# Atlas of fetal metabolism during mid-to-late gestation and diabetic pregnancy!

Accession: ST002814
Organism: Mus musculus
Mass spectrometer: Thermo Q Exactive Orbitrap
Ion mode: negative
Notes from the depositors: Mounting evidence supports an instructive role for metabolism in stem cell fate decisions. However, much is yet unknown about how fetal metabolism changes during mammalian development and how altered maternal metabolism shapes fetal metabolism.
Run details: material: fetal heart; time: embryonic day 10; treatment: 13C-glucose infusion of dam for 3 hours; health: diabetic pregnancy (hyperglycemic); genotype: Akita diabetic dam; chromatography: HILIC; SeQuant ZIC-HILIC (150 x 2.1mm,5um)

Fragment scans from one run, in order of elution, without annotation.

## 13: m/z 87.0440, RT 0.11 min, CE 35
m/z (Th)	57.018	64.004	87.044
RelativeIntensity	5	5	100

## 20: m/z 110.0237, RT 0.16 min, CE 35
m/z (Th)	52.728	59.512	59.618	63.998	96.699
RelativeIntensity	74	75	100	77	85

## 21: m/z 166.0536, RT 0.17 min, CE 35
m/z (Th)	79.956	80.964	166.054
RelativeIntensity	31	3	100

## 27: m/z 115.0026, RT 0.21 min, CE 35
m/z (Th)	68.995	71.013	71.049	115.003
RelativeIntensity	8	100	6	8

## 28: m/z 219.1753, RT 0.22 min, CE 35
m/z (Th)	219.080	219.118	219.129	219.175	219.212	219.218	219.260
RelativeIntensity	1	1	1	100	1	1	1

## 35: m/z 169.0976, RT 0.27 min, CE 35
m/z (Th)	66.034	68.013	71.013	125.096	169.097
RelativeIntensity	3	4	8	7	100

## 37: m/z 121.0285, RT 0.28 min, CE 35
m/z (Th)	81.974	93.033	94.992	121.028
RelativeIntensity	5	13	7	100

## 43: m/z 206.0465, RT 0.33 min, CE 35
m/z (Th)	79.956	166.054
RelativeIntensity	6	100

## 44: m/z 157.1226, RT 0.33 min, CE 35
m/z (Th)	59.012	62.085	90.970	95.049	113.060	120.027	129.055	157.123
RelativeIntensity	2	2	20	3	11	2	3	100

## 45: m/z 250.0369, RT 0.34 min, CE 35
m/z (Th)	166.054
RelativeIntensity	100

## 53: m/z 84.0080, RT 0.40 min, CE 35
m/z (Th)	50.164	50.998	55.770	66.439
RelativeIntensity	95	91	100	85

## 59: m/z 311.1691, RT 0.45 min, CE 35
m/z (Th)	84.022	183.012	188.939	233.264	237.126	311.169
RelativeIntensity	2	8	3	2	3	100

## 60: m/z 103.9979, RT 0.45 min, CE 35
m/z (Th)	60.008	91.246	103.998
RelativeIntensity	100	7	4

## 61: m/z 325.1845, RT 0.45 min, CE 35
m/z (Th)	57.926	107.140	120.862	129.074	149.968	183.011	212.108	325.185
RelativeIntensity	3	3	3	3	3	6	4	100

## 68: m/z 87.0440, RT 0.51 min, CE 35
m/z (Th)	57.363	65.597	84.517	87.044
RelativeIntensity	5	5	6	100

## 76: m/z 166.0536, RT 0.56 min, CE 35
m/z (Th)	79.956	80.964	166.054
RelativeIntensity	31	2	100

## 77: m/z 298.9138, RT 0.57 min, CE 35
m/z (Th)	71.077	166.052	214.914	232.925	259.106	260.278	280.903	298.913
RelativeIntensity	4	6	23	22	7	6	100	20

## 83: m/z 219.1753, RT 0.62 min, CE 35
m/z (Th)	219.097	219.117	219.175	219.220	219.266
RelativeIntensity	1	1	100	1	1

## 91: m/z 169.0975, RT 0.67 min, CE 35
m/z (Th)	62.945	71.012	82.029	111.090	125.096	169.098
RelativeIntensity	2	5	2	2	5	100

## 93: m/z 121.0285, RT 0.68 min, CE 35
m/z (Th)	79.956	86.921	93.033	94.992	121.028
RelativeIntensity	7	7	16	8	100

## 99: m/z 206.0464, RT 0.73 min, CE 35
m/z (Th)	79.956	166.054
RelativeIntensity	7	100

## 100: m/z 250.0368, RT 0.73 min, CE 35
m/z (Th)	166.054
RelativeIntensity	100

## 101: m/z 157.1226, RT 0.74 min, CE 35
m/z (Th)	50.001	74.993	86.024	90.970	113.060	157.123
RelativeIntensity	2	2	2	17	10	100

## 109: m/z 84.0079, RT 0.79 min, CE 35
m/z (Th)	52.524	70.370	74.489
RelativeIntensity	77	100	88

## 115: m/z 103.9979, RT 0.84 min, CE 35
m/z (Th)	60.008	91.243	91.248
RelativeIntensity	100	5	5

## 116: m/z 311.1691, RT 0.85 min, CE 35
m/z (Th)	56.010	128.014	140.913	183.012	311.169
RelativeIntensity	2	2	2	5	100

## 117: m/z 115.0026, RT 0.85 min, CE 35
m/z (Th)	68.994	71.013	71.049	115.003
RelativeIntensity	8	100	4	10

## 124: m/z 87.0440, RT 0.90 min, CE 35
m/z (Th)	63.338	68.660	77.826	82.810	87.044
RelativeIntensity	5	6	5	6	100

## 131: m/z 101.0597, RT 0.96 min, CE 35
m/z (Th)	51.015	57.033	59.013	59.049
RelativeIntensity	6	75	100	25

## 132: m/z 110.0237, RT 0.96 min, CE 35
m/z (Th)	56.104	56.659	68.580	80.243
RelativeIntensity	71	81	100	83

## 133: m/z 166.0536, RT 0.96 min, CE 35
m/z (Th)	79.956	80.964	166.054
RelativeIntensity	33	3	100

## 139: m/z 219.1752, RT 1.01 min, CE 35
m/z (Th)	219.091	219.116	219.132	219.175	219.209	219.248	219.271
RelativeIntensity	1	1	1	100	1	1	1

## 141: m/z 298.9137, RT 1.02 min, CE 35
m/z (Th)	166.053	214.914	232.925	259.106	280.903	298.914
RelativeIntensity	7	23	10	5	100	13

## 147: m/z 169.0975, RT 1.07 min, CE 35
m/z (Th)	71.013	80.065	81.952	125.096	169.097
RelativeIntensity	8	2	2	7	100

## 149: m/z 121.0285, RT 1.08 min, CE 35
m/z (Th)	52.072	66.002	79.956	84.929	93.033	94.992	112.944	121.028
RelativeIntensity	4	5	5	6	8	6	5	100

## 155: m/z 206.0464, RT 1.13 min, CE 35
m/z (Th)	79.956	166.054
RelativeIntensity	6	100

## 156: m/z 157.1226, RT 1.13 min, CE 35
m/z (Th)	68.934	74.992	75.904	90.970	102.989	113.060	113.095	157.123
RelativeIntensity	2	2	2	23	2	12	2	100

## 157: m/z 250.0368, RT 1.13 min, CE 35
m/z (Th)	166.054
RelativeIntensity	100

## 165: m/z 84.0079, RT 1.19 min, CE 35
m/z (Th)	55.346	66.491
RelativeIntensity	96	100

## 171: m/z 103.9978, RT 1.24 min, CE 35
m/z (Th)	58.037	60.008	91.243
RelativeIntensity	5	100	5

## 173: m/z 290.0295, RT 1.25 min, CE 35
m/z (Th)	93.027	110.961	166.053	247.134
RelativeIntensity	10	9	100	9

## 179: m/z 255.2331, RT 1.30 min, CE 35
m/z (Th)	142.916	255.233
RelativeIntensity	1	100

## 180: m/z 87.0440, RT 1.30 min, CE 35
m/z (Th)	51.578	82.036	87.044
RelativeIntensity	4	6	100

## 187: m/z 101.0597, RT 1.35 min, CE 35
m/z (Th)	57.033	59.013	59.024	59.049
RelativeIntensity	100	97	14	22

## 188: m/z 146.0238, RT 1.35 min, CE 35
m/z (Th)	50.292	54.729	54.834	58.491	63.868	68.264	69.552	76.222	91.243	100.983	112.953	127.997
RelativeIntensity	30	35	34	39	41	43	41	44	100	42	57	41

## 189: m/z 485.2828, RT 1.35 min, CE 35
m/z (Th)	53.919	53.922	469.251	485.283
RelativeIntensity	1	5	1	100

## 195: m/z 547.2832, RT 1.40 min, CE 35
m/z (Th)	53.922	485.283
RelativeIntensity	5	100

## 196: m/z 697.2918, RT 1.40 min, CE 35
m/z (Th)	60.992	297.126
RelativeIntensity	100	4

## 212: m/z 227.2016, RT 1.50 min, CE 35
m/z (Th)	227.112	227.165	227.202	227.248
RelativeIntensity	1	1	100	1

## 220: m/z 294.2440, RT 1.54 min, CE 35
m/z (Th)	58.029	125.096	139.112	142.123	152.107	153.092	154.123	169.160	170.118	278.249
RelativeIntensity	100	7	5	15	9	5	11	4	67	55

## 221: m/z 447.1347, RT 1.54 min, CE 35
m/z (Th)	78.958	149.000	158.925	179.011	417.124	447.134
RelativeIntensity	5	4	1	1	1	100

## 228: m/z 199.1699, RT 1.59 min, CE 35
m/z (Th)	58.992	68.995	128.996	199.170
RelativeIntensity	1	1	4	100

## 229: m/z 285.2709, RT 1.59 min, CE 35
m/z (Th)	59.013	140.082	143.107	155.143	239.201	239.238	285.271
RelativeIntensity	1	1	1	1	1	2	100

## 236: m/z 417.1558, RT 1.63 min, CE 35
m/z (Th)	91.054	135.044
RelativeIntensity	5	100

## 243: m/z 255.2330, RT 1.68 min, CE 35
m/z (Th)	255.114	255.141	255.233	255.339
RelativeIntensity	1	1	100	1

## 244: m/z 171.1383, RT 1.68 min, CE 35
m/z (Th)	171.069	171.083	171.100	171.138	171.169	171.201
RelativeIntensity	1	1	1	100	1	1

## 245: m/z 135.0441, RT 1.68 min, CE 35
m/z (Th)	91.054	107.049	108.021	122.148	135.044
RelativeIntensity	48	3	3	2	100

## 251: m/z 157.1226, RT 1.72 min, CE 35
m/z (Th)	139.112	157.123
RelativeIntensity	1	100

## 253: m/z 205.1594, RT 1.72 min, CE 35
m/z (Th)	205.071	205.094	205.159	205.191	205.236
RelativeIntensity	1	1	100	1	2

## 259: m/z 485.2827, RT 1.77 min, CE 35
m/z (Th)	53.919	53.922	485.283
RelativeIntensity	1	5	100
